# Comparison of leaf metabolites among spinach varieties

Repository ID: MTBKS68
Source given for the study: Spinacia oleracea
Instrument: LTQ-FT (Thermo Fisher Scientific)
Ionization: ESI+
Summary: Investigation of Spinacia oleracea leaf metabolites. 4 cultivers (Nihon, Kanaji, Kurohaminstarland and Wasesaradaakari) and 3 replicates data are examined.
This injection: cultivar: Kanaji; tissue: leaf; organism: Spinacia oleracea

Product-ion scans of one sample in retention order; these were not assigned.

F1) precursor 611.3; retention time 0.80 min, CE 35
{"peakList": [[195.1, 12], [367.3, 9], [397.3, 31], [398.3, 66], [399.2, 74], [438.2, 11], [448.2, 19], [449.3, 72], [450.2, 100], [579.2, 39]]}

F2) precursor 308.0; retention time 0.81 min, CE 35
{"peakList": [[175.2, 9], [180.1, 4], [202.0, 29], [208.1, 6], [209.1, 8], [216.1, 2], [244.0, 78], [245.1, 12], [265.9, 51], [280.0, 100]]}

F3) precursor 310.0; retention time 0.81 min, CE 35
{"peakList": [[176.9, 7], [202.1, 13], [204.0, 18], [209.3, 5], [244.2, 30], [245.3, 6], [246.0, 62], [247.1, 7], [267.9, 48], [282.1, 100]]}

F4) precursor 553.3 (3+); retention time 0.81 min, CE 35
{"peakList": [[425.8, 27], [451.6, 20], [541.6, 28], [575.5, 42], [621.9, 26], [631.8, 31], [632.6, 24], [676.6, 39], [682.0, 23], [690.5, 100]]}

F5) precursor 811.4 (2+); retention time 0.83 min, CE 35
{"peakList": [[665.8, 8], [666.5, 9], [680.1, 51], [722.7, 12], [736.6, 100], [737.4, 16], [788.1, 16], [793.7, 9], [1164.5, 15], [1165.5, 10]]}

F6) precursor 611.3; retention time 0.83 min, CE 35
{"peakList": [[195.2, 12], [397.2, 39], [398.2, 71], [399.2, 82], [437.1, 12], [438.1, 14], [448.3, 23], [449.3, 77], [450.2, 100], [579.3, 42]]}

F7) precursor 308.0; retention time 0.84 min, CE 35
{"peakList": [[175.0, 8], [180.1, 4], [202.1, 30], [208.0, 9], [209.2, 9], [216.0, 3], [244.0, 86], [245.1, 13], [265.9, 53], [280.0, 100]]}

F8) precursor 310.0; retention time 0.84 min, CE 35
{"peakList": [[202.0, 11], [204.0, 20], [208.1, 6], [209.1, 6], [244.0, 29], [245.3, 12], [246.1, 54], [247.2, 8], [268.0, 46], [281.9, 100]]}

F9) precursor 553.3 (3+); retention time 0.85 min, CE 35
{"peakList": [[533.5, 25], [541.8, 46], [575.6, 46], [621.9, 28], [632.0, 57], [676.5, 40], [690.5, 100], [702.0, 26], [733.1, 31], [747.0, 36]]}

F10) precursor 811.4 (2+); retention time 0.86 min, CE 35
{"peakList": [[666.5, 12], [680.2, 45], [681.0, 11], [722.8, 10], [736.3, 13], [737.0, 100], [788.3, 16], [788.9, 7], [793.9, 9], [1165.5, 17]]}

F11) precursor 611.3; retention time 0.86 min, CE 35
{"peakList": [[195.1, 13], [397.2, 31], [398.2, 68], [399.2, 69], [437.1, 10], [438.2, 10], [448.3, 23], [449.2, 71], [450.3, 100], [579.3, 42]]}

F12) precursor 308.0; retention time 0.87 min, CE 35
{"peakList": [[175.1, 9], [180.1, 4], [202.0, 28], [208.1, 7], [209.2, 10], [238.1, 3], [244.1, 89], [245.1, 13], [265.9, 45], [280.0, 100]]}

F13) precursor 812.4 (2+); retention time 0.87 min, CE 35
{"peakList": [[666.6, 10], [667.4, 10], [680.5, 28], [681.4, 43], [723.7, 12], [737.0, 56], [737.9, 100], [789.4, 25], [794.5, 13], [1166.5, 13]]}

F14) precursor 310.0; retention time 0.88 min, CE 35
{"peakList": [[177.0, 5], [202.1, 10], [204.0, 20], [209.1, 6], [244.0, 26], [245.1, 7], [246.0, 57], [247.1, 9], [267.9, 49], [282.0, 100]]}

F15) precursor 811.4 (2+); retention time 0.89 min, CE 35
{"peakList": [[666.5, 12], [680.3, 42], [680.9, 11], [723.1, 12], [736.9, 100], [788.4, 18], [793.6, 8], [1066.4, 6], [1165.5, 12], [1222.6, 6]]}

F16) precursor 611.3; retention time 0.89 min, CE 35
{"peakList": [[195.2, 13], [366.2, 11], [397.3, 42], [398.2, 70], [399.2, 96], [438.2, 15], [448.2, 24], [449.2, 84], [450.1, 100], [579.3, 39]]}

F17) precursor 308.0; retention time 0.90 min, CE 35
{"peakList": [[175.1, 10], [180.1, 3], [202.1, 27], [208.1, 8], [209.1, 10], [238.1, 3], [244.1, 85], [245.2, 13], [266.0, 49], [280.0, 100]]}

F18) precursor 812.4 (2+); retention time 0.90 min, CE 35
{"peakList": [[680.2, 26], [681.1, 60], [723.9, 18], [737.1, 83], [738.0, 100], [789.2, 21], [794.6, 14], [1165.7, 12], [1166.7, 15], [1167.6, 13]]}

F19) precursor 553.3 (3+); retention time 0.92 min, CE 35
{"peakList": [[457.1, 20], [538.4, 24], [541.9, 31], [575.3, 22], [622.0, 23], [632.0, 61], [676.4, 38], [690.5, 100], [701.5, 21], [747.0, 17]]}

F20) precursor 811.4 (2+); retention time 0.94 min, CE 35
{"peakList": [[666.2, 11], [680.4, 51], [722.9, 13], [736.9, 100], [788.5, 20], [793.5, 6], [1066.5, 6], [1164.7, 6], [1165.6, 13], [1222.5, 7]]}

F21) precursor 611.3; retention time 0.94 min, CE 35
{"peakList": [[195.1, 12], [366.2, 11], [397.3, 38], [398.3, 63], [399.2, 80], [438.3, 12], [448.2, 22], [449.2, 74], [450.2, 100], [579.3, 45]]}

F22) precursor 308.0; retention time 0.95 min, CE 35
{"peakList": [[175.1, 8], [180.2, 3], [202.1, 26], [208.1, 8], [209.1, 7], [238.0, 3], [244.1, 92], [245.1, 12], [265.9, 45], [280.0, 100]]}

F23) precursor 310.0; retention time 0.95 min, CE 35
{"peakList": [[177.1, 5], [202.1, 13], [204.1, 18], [208.1, 5], [209.1, 7], [244.1, 33], [246.1, 52], [247.1, 10], [268.0, 55], [282.0, 100]]}

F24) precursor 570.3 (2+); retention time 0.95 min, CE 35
{"peakList": [[408.4, 3], [483.0, 6], [492.0, 4], [505.8, 5], [506.4, 2], [539.4, 4], [540.0, 2], [541.5, 100], [548.3, 2], [561.5, 11]]}

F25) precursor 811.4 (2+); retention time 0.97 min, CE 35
{"peakList": [[666.2, 18], [679.8, 19], [680.5, 46], [722.7, 12], [736.7, 100], [737.5, 25], [788.2, 16], [1164.5, 11], [1165.5, 14], [1222.5, 8]]}

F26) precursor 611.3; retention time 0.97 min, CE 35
{"peakList": [[195.1, 13], [367.2, 11], [397.3, 40], [398.2, 61], [399.3, 75], [438.2, 12], [448.2, 16], [449.2, 66], [450.3, 100], [579.4, 47]]}

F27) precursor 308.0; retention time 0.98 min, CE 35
{"peakList": [[175.0, 8], [180.2, 3], [202.1, 29], [208.1, 7], [209.2, 9], [216.2, 2], [244.1, 88], [245.1, 12], [266.0, 50], [280.1, 100]]}

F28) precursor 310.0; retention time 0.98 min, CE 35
{"peakList": [[202.0, 9], [204.1, 18], [208.3, 5], [209.3, 6], [244.0, 32], [245.1, 7], [246.1, 54], [247.1, 9], [268.0, 51], [282.0, 100]]}

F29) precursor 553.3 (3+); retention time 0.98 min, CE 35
{"peakList": [[533.8, 21], [541.8, 23], [575.4, 40], [622.0, 32], [631.7, 41], [632.5, 30], [676.3, 26], [690.5, 100], [701.5, 28], [747.0, 19]]}

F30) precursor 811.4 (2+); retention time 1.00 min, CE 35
{"peakList": [[666.3, 15], [680.2, 53], [681.0, 16], [722.8, 13], [736.8, 100], [737.5, 33], [788.2, 13], [793.7, 8], [1066.5, 9], [1165.4, 19]]}

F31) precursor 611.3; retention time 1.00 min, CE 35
{"peakList": [[195.1, 13], [397.2, 31], [398.3, 58], [399.3, 73], [437.2, 13], [438.2, 12], [448.2, 21], [449.2, 73], [450.2, 100], [579.4, 34]]}

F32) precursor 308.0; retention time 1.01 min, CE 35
{"peakList": [[175.0, 8], [180.1, 4], [202.0, 25], [208.1, 8], [209.2, 10], [238.0, 3], [244.1, 90], [245.1, 11], [266.0, 48], [280.1, 100]]}

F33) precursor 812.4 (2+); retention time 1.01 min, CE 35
{"peakList": [[666.5, 14], [680.5, 33], [681.4, 43], [724.1, 15], [736.8, 27], [737.7, 100], [738.5, 12], [789.5, 21], [1166.5, 13], [1167.5, 12]]}

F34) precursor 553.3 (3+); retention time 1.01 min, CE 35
{"peakList": [[541.7, 20], [575.2, 20], [575.8, 20], [621.9, 24], [631.7, 19], [632.5, 20], [676.6, 23], [690.5, 100], [701.3, 30], [733.0, 22]]}

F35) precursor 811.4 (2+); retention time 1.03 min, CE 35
{"peakList": [[666.5, 17], [680.2, 49], [680.8, 16], [722.8, 14], [736.7, 100], [737.5, 35], [788.6, 22], [1164.6, 8], [1165.5, 20], [1222.6, 9]]}

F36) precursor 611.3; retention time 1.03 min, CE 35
{"peakList": [[195.1, 12], [397.2, 31], [398.2, 55], [399.2, 80], [437.1, 10], [438.2, 11], [448.2, 17], [449.2, 62], [450.2, 100], [579.3, 41]]}

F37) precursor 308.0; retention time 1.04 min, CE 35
{"peakList": [[175.1, 10], [180.3, 3], [202.0, 31], [208.2, 8], [209.1, 11], [238.1, 3], [244.0, 90], [245.0, 15], [265.9, 52], [280.1, 100]]}

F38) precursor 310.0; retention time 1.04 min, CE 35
{"peakList": [[177.1, 5], [202.0, 10], [204.1, 17], [209.2, 7], [244.1, 30], [245.2, 10], [246.0, 59], [247.1, 8], [267.9, 43], [282.0, 100]]}

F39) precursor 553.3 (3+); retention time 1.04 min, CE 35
{"peakList": [[457.1, 35], [533.6, 31], [541.7, 40], [575.3, 50], [631.9, 96], [676.5, 40], [690.3, 100], [691.0, 88], [701.6, 55], [733.2, 40]]}

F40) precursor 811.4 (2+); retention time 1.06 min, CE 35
{"peakList": [[666.4, 16], [680.2, 54], [680.9, 18], [722.7, 14], [736.8, 100], [737.4, 25], [788.5, 24], [1066.5, 8], [1164.4, 8], [1165.5, 19]]}

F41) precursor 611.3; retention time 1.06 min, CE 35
{"peakList": [[195.1, 16], [367.3, 12], [397.2, 33], [398.3, 66], [399.2, 85], [438.3, 11], [448.3, 27], [449.2, 70], [450.2, 100], [579.3, 38]]}

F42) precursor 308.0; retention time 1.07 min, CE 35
{"peakList": [[175.1, 9], [202.1, 27], [208.1, 5], [209.2, 7], [223.0, 2], [238.1, 2], [244.0, 85], [245.1, 11], [265.9, 58], [280.0, 100]]}

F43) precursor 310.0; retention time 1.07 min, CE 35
{"peakList": [[177.0, 5], [202.1, 7], [204.1, 20], [209.2, 5], [244.1, 30], [245.1, 6], [246.1, 62], [247.2, 8], [268.0, 52], [282.0, 100]]}

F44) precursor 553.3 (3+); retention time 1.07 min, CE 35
{"peakList": [[474.0, 16], [481.6, 20], [541.8, 30], [547.5, 19], [575.3, 21], [631.9, 37], [690.4, 100], [691.4, 18], [701.7, 16], [733.1, 25]]}

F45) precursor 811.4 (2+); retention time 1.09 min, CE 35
{"peakList": [[666.1, 14], [680.2, 56], [681.0, 14], [722.7, 17], [736.8, 100], [737.4, 28], [788.3, 19], [794.0, 9], [1164.6, 9], [1165.6, 20]]}

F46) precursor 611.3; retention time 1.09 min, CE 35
{"peakList": [[195.2, 12], [366.2, 11], [397.2, 35], [398.2, 57], [399.2, 89], [438.1, 11], [448.3, 25], [449.2, 62], [450.2, 100], [579.3, 43]]}

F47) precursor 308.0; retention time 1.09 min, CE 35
{"peakList": [[175.1, 9], [180.1, 3], [202.0, 28], [208.1, 6], [209.2, 8], [238.1, 4], [244.0, 86], [245.0, 13], [265.9, 44], [280.0, 100]]}

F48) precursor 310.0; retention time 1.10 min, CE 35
{"peakList": [[202.1, 11], [204.1, 18], [209.2, 4], [240.1, 5], [244.2, 23], [245.1, 5], [246.1, 55], [247.0, 7], [268.0, 49], [282.0, 100]]}

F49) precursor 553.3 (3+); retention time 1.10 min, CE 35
{"peakList": [[451.6, 33], [533.5, 34], [542.2, 48], [575.4, 63], [621.9, 39], [632.0, 98], [676.5, 41], [690.3, 100], [691.0, 80], [733.1, 33]]}

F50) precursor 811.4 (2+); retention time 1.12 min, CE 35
{"peakList": [[666.2, 9], [680.3, 59], [722.9, 15], [727.9, 7], [736.9, 100], [788.4, 11], [789.1, 6], [1164.5, 7], [1165.5, 12], [1222.4, 8]]}

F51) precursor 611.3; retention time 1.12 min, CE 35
{"peakList": [[195.2, 14], [397.2, 37], [398.3, 63], [399.2, 86], [437.1, 11], [438.2, 14], [448.2, 24], [449.2, 77], [450.2, 100], [579.3, 35]]}

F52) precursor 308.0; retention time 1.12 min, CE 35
{"peakList": [[175.2, 7], [180.2, 4], [202.1, 29], [208.1, 7], [209.2, 9], [238.1, 3], [244.1, 84], [245.1, 14], [265.9, 48], [280.1, 100]]}

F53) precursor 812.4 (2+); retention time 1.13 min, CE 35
{"peakList": [[667.4, 12], [680.6, 52], [681.4, 36], [723.8, 14], [737.1, 69], [737.9, 100], [789.2, 29], [1165.6, 10], [1166.6, 16], [1167.6, 11]]}

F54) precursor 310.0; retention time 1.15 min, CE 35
{"peakList": [[177.1, 6], [202.0, 8], [204.1, 19], [209.1, 6], [244.1, 27], [245.4, 7], [246.1, 57], [247.2, 10], [268.0, 47], [282.0, 100]]}

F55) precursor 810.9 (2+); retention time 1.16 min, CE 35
{"peakList": [[665.8, 8], [666.5, 6], [679.9, 33], [680.5, 20], [722.6, 14], [736.6, 100], [788.1, 16], [1065.5, 7], [1164.5, 16], [1165.4, 8]]}

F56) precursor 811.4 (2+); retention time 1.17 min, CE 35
{"peakList": [[666.4, 18], [680.2, 54], [681.0, 18], [723.0, 15], [736.7, 100], [737.5, 29], [788.5, 20], [793.8, 13], [1164.5, 9], [1165.5, 19]]}

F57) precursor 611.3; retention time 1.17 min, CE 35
{"peakList": [[195.1, 13], [367.2, 11], [397.3, 35], [398.3, 68], [399.3, 70], [438.2, 14], [448.1, 19], [449.2, 64], [450.2, 100], [579.3, 41]]}

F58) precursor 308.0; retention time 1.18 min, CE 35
{"peakList": [[175.0, 11], [202.1, 29], [208.1, 7], [209.2, 9], [216.0, 3], [238.0, 3], [244.1, 91], [245.1, 12], [266.0, 56], [280.0, 100]]}

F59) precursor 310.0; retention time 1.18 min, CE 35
{"peakList": [[202.1, 9], [204.1, 21], [208.1, 6], [209.2, 6], [244.1, 28], [245.1, 5], [246.1, 62], [247.1, 7], [268.0, 59], [282.1, 100]]}

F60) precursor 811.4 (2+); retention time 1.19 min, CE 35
{"peakList": [[666.7, 11], [680.2, 53], [681.0, 11], [722.7, 14], [736.9, 100], [788.2, 16], [788.9, 10], [1164.7, 10], [1165.5, 17], [1222.5, 9]]}

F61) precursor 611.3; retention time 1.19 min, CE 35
{"peakList": [[366.3, 13], [367.2, 15], [397.3, 35], [398.3, 67], [399.2, 89], [438.3, 15], [448.2, 22], [449.2, 69], [450.3, 100], [579.2, 47]]}

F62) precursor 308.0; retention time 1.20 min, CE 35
{"peakList": [[175.0, 8], [180.2, 3], [202.0, 26], [208.1, 6], [209.1, 9], [238.0, 3], [244.1, 77], [245.1, 11], [266.0, 46], [280.0, 100]]}

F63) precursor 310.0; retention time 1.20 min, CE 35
{"peakList": [[177.1, 5], [202.0, 8], [204.0, 20], [208.1, 4], [209.1, 6], [244.1, 33], [246.0, 63], [247.0, 10], [267.9, 48], [282.0, 100]]}

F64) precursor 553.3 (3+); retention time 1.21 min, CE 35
{"peakList": [[533.8, 16], [541.8, 34], [575.4, 47], [621.9, 25], [631.7, 43], [632.5, 35], [676.6, 42], [690.5, 100], [701.5, 31], [733.5, 20]]}

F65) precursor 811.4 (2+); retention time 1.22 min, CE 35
{"peakList": [[666.4, 17], [680.2, 42], [680.9, 15], [723.0, 16], [736.8, 100], [737.5, 27], [788.3, 15], [789.0, 9], [793.7, 10], [1165.5, 18]]}

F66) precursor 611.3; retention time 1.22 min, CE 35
{"peakList": [[195.1, 11], [366.3, 12], [397.2, 37], [398.2, 65], [399.2, 81], [438.3, 13], [448.2, 21], [449.2, 73], [450.2, 100], [579.2, 46]]}

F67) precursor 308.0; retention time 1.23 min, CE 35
{"peakList": [[175.1, 7], [180.2, 4], [202.0, 25], [208.1, 8], [209.1, 9], [238.0, 3], [244.1, 90], [245.1, 10], [266.0, 47], [280.0, 100]]}

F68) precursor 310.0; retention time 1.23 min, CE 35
{"peakList": [[177.1, 6], [202.1, 8], [204.0, 16], [209.1, 6], [244.1, 28], [245.3, 8], [246.1, 53], [247.1, 8], [267.9, 48], [281.9, 100]]}

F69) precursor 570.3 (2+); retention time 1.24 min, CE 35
{"peakList": [[408.5, 3], [440.1, 2], [449.1, 2], [483.0, 6], [491.8, 3], [506.0, 6], [539.5, 7], [541.5, 100], [548.5, 2], [561.6, 12]]}

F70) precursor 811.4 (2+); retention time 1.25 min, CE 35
{"peakList": [[666.1, 24], [680.1, 78], [680.9, 13], [722.6, 22], [736.3, 79], [737.0, 100], [787.8, 12], [788.5, 19], [1164.5, 21], [1165.6, 17]]}

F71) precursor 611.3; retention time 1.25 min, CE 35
{"peakList": [[195.1, 11], [367.2, 12], [397.2, 36], [398.2, 72], [399.3, 79], [438.1, 12], [448.2, 20], [449.2, 73], [450.2, 100], [579.3, 43]]}

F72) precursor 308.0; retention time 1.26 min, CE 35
{"peakList": [[175.1, 10], [180.2, 3], [202.0, 30], [208.1, 8], [209.2, 8], [238.1, 3], [244.1, 93], [245.1, 12], [266.1, 43], [280.0, 100]]}

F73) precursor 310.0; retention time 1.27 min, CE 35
{"peakList": [[177.2, 7], [202.0, 11], [204.1, 18], [209.1, 7], [244.0, 32], [245.2, 8], [246.1, 60], [247.1, 7], [267.9, 50], [282.0, 100]]}

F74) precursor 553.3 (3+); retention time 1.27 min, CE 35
{"peakList": [[457.1, 42], [542.0, 45], [575.3, 59], [631.7, 65], [632.6, 45], [676.2, 33], [690.2, 84], [690.9, 100], [701.9, 34], [733.5, 37]]}

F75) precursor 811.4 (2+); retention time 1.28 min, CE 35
{"peakList": [[666.2, 10], [679.7, 8], [680.5, 35], [722.9, 17], [736.9, 100], [788.5, 17], [793.7, 9], [1066.5, 7], [1165.5, 11], [1166.6, 6]]}

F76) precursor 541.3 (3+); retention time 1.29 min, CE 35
{"peakList": [[482.0, 1], [491.3, 12], [497.9, 4], [509.6, 8], [525.7, 5], [582.7, 2], [626.3, 2], [680.0, 6], [736.5, 100], [737.4, 2]]}

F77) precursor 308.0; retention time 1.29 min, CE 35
{"peakList": [[175.1, 9], [180.1, 4], [202.0, 26], [208.1, 6], [209.1, 9], [238.0, 3], [244.1, 90], [245.2, 13], [266.0, 48], [280.0, 100]]}

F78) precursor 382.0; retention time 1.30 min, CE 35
{"peakList": [[311.9, 1], [313.2, 13], [314.0, 100]]}

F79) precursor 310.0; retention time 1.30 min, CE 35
{"peakList": [[177.1, 5], [202.1, 8], [204.0, 17], [209.1, 4], [244.2, 32], [245.3, 6], [246.1, 51], [247.1, 9], [268.0, 54], [282.0, 100]]}

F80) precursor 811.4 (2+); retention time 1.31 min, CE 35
{"peakList": [[666.2, 12], [680.2, 43], [680.8, 11], [722.7, 8], [736.9, 100], [788.3, 15], [789.1, 9], [793.6, 10], [1165.5, 20], [1222.5, 8]]}

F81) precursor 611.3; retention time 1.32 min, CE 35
{"peakList": [[195.2, 11], [366.3, 9], [397.2, 31], [398.2, 64], [399.2, 74], [438.2, 11], [448.3, 21], [449.2, 59], [450.2, 100], [579.2, 42]]}

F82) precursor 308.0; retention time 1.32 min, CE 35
{"peakList": [[175.0, 9], [180.1, 3], [202.0, 26], [208.2, 7], [209.1, 8], [216.1, 2], [244.0, 86], [245.1, 13], [265.9, 46], [280.0, 100]]}

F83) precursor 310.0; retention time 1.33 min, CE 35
{"peakList": [[177.1, 5], [202.0, 9], [204.1, 18], [209.1, 7], [244.1, 26], [245.2, 7], [246.1, 57], [247.1, 8], [267.9, 51], [282.0, 100]]}

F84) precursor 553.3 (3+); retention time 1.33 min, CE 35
{"peakList": [[533.7, 53], [542.0, 83], [575.3, 46], [631.8, 72], [676.5, 74], [681.9, 36], [690.3, 89], [691.0, 100], [733.3, 41], [747.2, 35]]}

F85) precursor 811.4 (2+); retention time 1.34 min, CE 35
{"peakList": [[666.2, 20], [680.2, 60], [681.0, 15], [722.9, 18], [736.7, 100], [737.4, 38], [788.3, 21], [1164.5, 8], [1165.5, 16], [1222.6, 8]]}

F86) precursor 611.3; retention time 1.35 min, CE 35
{"peakList": [[367.3, 16], [397.2, 35], [398.2, 79], [399.2, 86], [437.3, 13], [438.3, 13], [448.2, 17], [449.2, 68], [450.3, 100], [579.3, 40]]}

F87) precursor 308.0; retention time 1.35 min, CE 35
{"peakList": [[175.1, 8], [180.1, 3], [202.0, 29], [208.1, 7], [209.2, 6], [238.0, 3], [244.1, 88], [245.2, 13], [266.0, 46], [280.0, 100]]}

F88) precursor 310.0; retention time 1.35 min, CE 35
{"peakList": [[177.2, 4], [202.0, 10], [204.0, 20], [208.1, 5], [209.1, 6], [244.1, 27], [246.0, 64], [247.1, 7], [267.9, 56], [282.1, 100]]}

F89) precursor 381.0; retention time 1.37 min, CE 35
{"peakList": [[312.0, 32], [313.0, 100]]}

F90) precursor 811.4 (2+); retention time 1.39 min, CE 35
{"peakList": [[666.2, 10], [680.2, 44], [680.9, 11], [722.8, 13], [736.7, 100], [737.4, 25], [788.5, 22], [1164.5, 9], [1165.5, 16], [1222.6, 9]]}

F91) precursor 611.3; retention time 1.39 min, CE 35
{"peakList": [[195.1, 18], [369.1, 10], [397.2, 34], [398.2, 69], [399.2, 83], [438.2, 14], [448.2, 23], [449.2, 76], [450.2, 100], [579.2, 39]]}

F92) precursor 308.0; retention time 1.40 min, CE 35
{"peakList": [[175.1, 9], [202.1, 35], [208.1, 9], [209.2, 9], [223.0, 3], [238.0, 4], [244.1, 86], [245.2, 12], [266.0, 51], [280.0, 100]]}

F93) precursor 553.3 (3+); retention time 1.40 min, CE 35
{"peakList": [[533.2, 29], [541.8, 37], [575.4, 41], [622.0, 28], [632.5, 63], [676.5, 46], [690.5, 100], [691.3, 34], [701.4, 29], [733.0, 31]]}

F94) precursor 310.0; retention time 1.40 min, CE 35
{"peakList": [[177.1, 6], [202.0, 9], [204.1, 18], [208.1, 5], [244.1, 31], [245.2, 5], [246.1, 59], [247.2, 12], [268.0, 47], [282.0, 100]]}

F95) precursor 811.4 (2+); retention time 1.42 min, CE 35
{"peakList": [[666.2, 14], [680.2, 55], [680.9, 20], [722.8, 12], [736.7, 100], [737.4, 41], [788.3, 14], [793.6, 13], [1165.5, 24], [1222.5, 11]]}

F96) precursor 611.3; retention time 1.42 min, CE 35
{"peakList": [[195.2, 11], [367.1, 12], [397.1, 30], [398.2, 56], [399.2, 76], [438.2, 11], [448.2, 17], [449.2, 64], [450.2, 100], [579.3, 42]]}

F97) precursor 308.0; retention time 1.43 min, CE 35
{"peakList": [[175.1, 8], [180.3, 3], [202.1, 30], [208.1, 7], [209.2, 10], [238.1, 4], [244.1, 92], [245.1, 11], [266.0, 55], [280.0, 100]]}

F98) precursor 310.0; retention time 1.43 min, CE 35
{"peakList": [[177.1, 7], [202.1, 9], [204.1, 19], [209.2, 5], [244.1, 31], [245.2, 6], [246.1, 58], [247.1, 9], [267.9, 53], [282.0, 100]]}

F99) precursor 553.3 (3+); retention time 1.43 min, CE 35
{"peakList": [[451.4, 23], [533.4, 29], [541.7, 54], [575.5, 27], [631.8, 32], [632.5, 24], [690.4, 100], [691.4, 24], [701.4, 28], [733.1, 27]]}

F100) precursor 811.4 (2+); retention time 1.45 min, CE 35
{"peakList": [[666.2, 22], [679.8, 26], [680.5, 63], [722.7, 18], [736.4, 71], [737.1, 100], [788.1, 24], [793.2, 10], [1164.5, 14], [1165.5, 23]]}

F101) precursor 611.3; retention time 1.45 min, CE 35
{"peakList": [[195.0, 14], [366.2, 11], [397.2, 35], [398.3, 78], [399.2, 81], [437.2, 11], [448.2, 26], [449.2, 77], [450.3, 100], [579.3, 45]]}

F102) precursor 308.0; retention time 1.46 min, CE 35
{"peakList": [[175.0, 8], [180.2, 4], [202.1, 28], [208.2, 8], [209.2, 9], [238.1, 3], [244.1, 82], [245.2, 12], [266.0, 49], [280.0, 100]]}

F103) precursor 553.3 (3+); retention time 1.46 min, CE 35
{"peakList": [[426.0, 50], [541.8, 71], [575.4, 76], [632.0, 67], [676.6, 48], [681.7, 30], [690.3, 100], [691.1, 75], [701.5, 57], [733.0, 48]]}

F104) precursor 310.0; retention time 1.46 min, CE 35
{"peakList": [[177.0, 7], [202.0, 9], [204.0, 20], [209.1, 8], [244.1, 30], [245.4, 8], [246.1, 53], [247.1, 10], [268.0, 56], [282.0, 100]]}

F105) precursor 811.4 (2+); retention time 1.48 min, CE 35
{"peakList": [[666.5, 16], [680.2, 47], [680.9, 15], [722.9, 12], [728.1, 11], [736.9, 100], [788.5, 21], [793.7, 7], [1164.6, 10], [1165.6, 14]]}

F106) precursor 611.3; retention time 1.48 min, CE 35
{"peakList": [[195.1, 15], [367.2, 10], [397.2, 27], [398.2, 60], [399.3, 68], [438.1, 9], [448.3, 21], [449.3, 58], [450.2, 100], [579.3, 42]]}

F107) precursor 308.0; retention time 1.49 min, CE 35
{"peakList": [[175.0, 10], [180.1, 3], [202.0, 32], [208.2, 8], [209.2, 9], [238.1, 3], [244.1, 86], [245.1, 15], [266.0, 50], [280.0, 100]]}

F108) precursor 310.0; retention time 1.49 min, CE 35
{"peakList": [[177.1, 7], [202.1, 8], [204.0, 19], [208.2, 7], [244.1, 27], [245.2, 7], [246.1, 60], [247.2, 9], [267.9, 48], [282.0, 100]]}

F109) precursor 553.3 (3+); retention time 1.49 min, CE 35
{"peakList": [[425.9, 41], [481.3, 38], [542.2, 51], [575.5, 66], [632.0, 81], [676.4, 43], [690.3, 100], [691.0, 84], [701.6, 54], [733.0, 41]]}

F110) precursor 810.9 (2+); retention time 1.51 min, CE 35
{"peakList": [[666.0, 15], [680.1, 55], [722.5, 15], [736.6, 100], [788.0, 18], [793.1, 7], [1065.5, 9], [1164.5, 17], [1165.5, 9], [1221.5, 7]]}

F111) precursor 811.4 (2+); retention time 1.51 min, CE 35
{"peakList": [[666.2, 15], [680.2, 60], [680.9, 15], [722.7, 17], [736.3, 45], [736.9, 100], [788.2, 19], [793.6, 11], [1164.5, 16], [1165.5, 19]]}

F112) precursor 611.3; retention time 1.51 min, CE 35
{"peakList": [[195.1, 12], [367.2, 15], [397.2, 41], [398.2, 73], [399.2, 94], [438.2, 15], [448.2, 21], [449.2, 79], [450.2, 100], [579.3, 44]]}

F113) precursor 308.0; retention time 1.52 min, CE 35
{"peakList": [[175.1, 8], [180.2, 3], [202.1, 32], [208.1, 8], [209.2, 9], [238.1, 4], [244.1, 96], [245.1, 12], [266.0, 49], [280.0, 100]]}

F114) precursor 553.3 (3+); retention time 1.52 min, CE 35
{"peakList": [[426.0, 22], [541.9, 61], [575.3, 27], [622.6, 21], [631.7, 32], [676.5, 22], [681.6, 22], [690.5, 100], [691.4, 25], [701.5, 36]]}

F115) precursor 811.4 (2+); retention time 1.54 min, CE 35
{"peakList": [[666.2, 15], [680.2, 54], [681.0, 17], [722.7, 11], [736.8, 100], [737.5, 19], [788.5, 21], [1164.4, 9], [1165.5, 17], [1222.5, 9]]}

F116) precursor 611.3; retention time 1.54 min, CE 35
{"peakList": [[195.2, 15], [367.2, 11], [369.2, 11], [397.2, 33], [398.2, 62], [399.2, 77], [448.2, 24], [449.2, 72], [450.2, 100], [579.3, 46]]}

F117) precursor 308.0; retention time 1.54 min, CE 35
{"peakList": [[175.0, 7], [180.1, 3], [202.0, 26], [208.1, 9], [209.1, 8], [238.1, 2], [244.0, 86], [245.1, 10], [265.9, 46], [280.0, 100]]}

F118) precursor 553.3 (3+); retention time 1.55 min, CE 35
{"peakList": [[538.4, 33], [541.7, 41], [575.2, 37], [621.7, 25], [631.8, 67], [632.6, 33], [676.4, 30], [690.5, 100], [701.4, 44], [732.9, 25]]}
